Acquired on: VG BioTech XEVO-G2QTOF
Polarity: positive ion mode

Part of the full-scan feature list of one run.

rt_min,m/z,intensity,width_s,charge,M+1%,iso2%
1.20,256.088,1.6e2,4,-,-,-
1.21,152.056,6.3e2,5,-,-,-
1.21,335.942,4.3e2,10,-,-,-
1.22,124.038,3.6e2,13,-,-,-
1.22,130.096,3.2e2,6,-,-,-
1.22,173.090,1.8e2,3,-,-,-
1.22,287.984,1.8e2,5,-,-,-
1.22,148.097,1.4e2,7,-,-,-
1.23,147.027,8.6e2,7,-,-,-
1.23,175.023,6.1e2,7,-,-,-
1.23,141.959,3.8e2,18,-,-,-
1.23,202.948,2.2e2,7,-,-,-
1.25,263.957,4.9e2,9,-,-,-
1.25,146.093,4.1e2,4,-,-,-
1.25,201.955,3.8e2,9,-,-,-
1.25,277.032,2.4e2,11,-,-,-
1.27,337.090,1.9e2,6,-,-,-
1.27,84.079,1.6e2,9,-,-,-
1.28,172.060,7.3e2,7,-,-,-
1.28,507.033,3.0e2,9,-,-,-
1.28,133.029,1.6e2,7,-,-,-
1.28,104.105,1.4e2,8,-,-,-
1.32,576.094,8.5e2,6,-,-,-
1.32,160.095,4.0e2,7,-,-,-
1.32,124.041,3.8e2,7,-,-,-
1.32,382.025,3.0e2,13,-,-,-
1.32,508.032,2.6e2,8,-,-,-
1.33,150.058,8.4e2,7,-,-,-
1.33,424.142,7.2e2,5,-,-,-
1.33,495.061,2.2e2,12,-,-,-
1.35,147.074,3.4e2,11,-,-,-
1.35,770.151,1.7e2,7,1,78,-
1.35,178.047,1.6e2,9,-,-,-
1.37,578.106,6.8e2,5,-,-,-
1.37,233.986,1.6e2,11,-,-,-
1.37,163.057,1.5e2,9,-,-,-
1.39,231.098,4.0e2,7,-,-,-
1.39,145.050,1.8e2,17,-,-,-
1.39,411.162,1.6e2,15,-,-,-
1.40,142.120,1.5e2,7,-,-,-
1.40,309.172,1.4e2,5,-,-,-
1.40,1033.237,1.3e2,7,-,-,-
1.41,580.117,6.3e2,8,1,37,-
1.41,167.079,4.0e2,6,-,-,-
1.41,565.157,3.1e2,5,-,-,-
1.41,85.029,2.5e2,12,-,-,-
1.41,305.962,2.1e2,12,-,-,-
1.45,162.076,8.6e2,10,1,13,-
1.45,382.016,5.2e2,14,-,-,-
1.45,773.155,5.1e2,6,1,28,-
1.45,426.156,2.2e2,6,-,-,-
1.45,286.090,2.1e2,9,-,-,-
1.45,229.157,1.3e2,7,-,-,-
1.46,772.148,6.2e2,9,-,-,-
1.46,269.147,4.5e2,8,-,-,-
1.46,1035.242,2.9e2,6,-,-,-
1.46,510.050,2.7e2,7,-,-,-
1.46,228.088,1.9e2,12,-,-,-
1.46,144.065,1.9e2,7,-,-,-
1.48,396.160,3.4e2,8,-,-,-
1.48,426.018,2.1e2,9,-,-,-
1.49,426.008,5.2e2,12,1,29,10
1.49,201.956,3.6e2,10,-,-,-
1.49,120.065,2.9e2,12,-,-,-
1.49,263.961,2.3e2,11,-,-,-
1.49,206.012,1.8e2,8,-,-,-
1.49,144.102,1.5e2,10,-,-,-
1.49,440.984,1.4e2,7,-,-,-
1.51,230.989,7.4e2,8,-,-,-
1.51,291.955,3.9e2,8,-,-,-
1.51,509.040,2.0e2,7,-,-,-
1.51,701.064,1.4e2,5,-,-,-
1.52,175.022,7.3e2,8,-,-,-
1.52,174.048,2.8e2,7,-,-,-
1.52,211.066,1.5e2,18,-,-,-
1.52,170.080,1.5e2,13,-,-,-
1.52,215.016,1.4e2,11,-,-,-
1.54,332.560,4.5e2,8,-,-,-
1.54,206.104,1.4e2,16,-,-,-
1.57,146.080,2.8e2,11,-,-,-
1.57,251.141,2.4e2,6,-,-,-
1.57,427.019,2.2e2,4,-,-,-
1.57,233.978,1.4e2,10,-,-,-
1.57,182.985,1.3e2,4,-,-,-
1.58,256.129,6.7e2,9,-,-,-
1.58,166.086,1.4e2,9,-,-,-
1.60,664.119,5.2e2,9,-,-,-
1.60,123.053,3.3e2,8,-,-,-
1.60,428.035,3.0e2,7,-,-,-
1.62,146.127,6.2e2,7,-,-,-
1.62,206.095,2.4e2,7,-,-,-
1.62,138.051,2.3e2,7,-,-,-
1.62,335.938,2.3e2,4,-,-,-
1.62,162.072,1.5e2,8,-,-,-
1.62,158.962,5.5e2,8,-,-,-
1.62,201.959,3.3e2,4,-,-,-
1.62,202.950,2.7e2,9,-,-,-
1.62,128.951,2.3e2,13,-,-,-
1.62,159.028,1.6e2,3,-,-,-
1.62,542.070,1.5e2,4,-,-,-
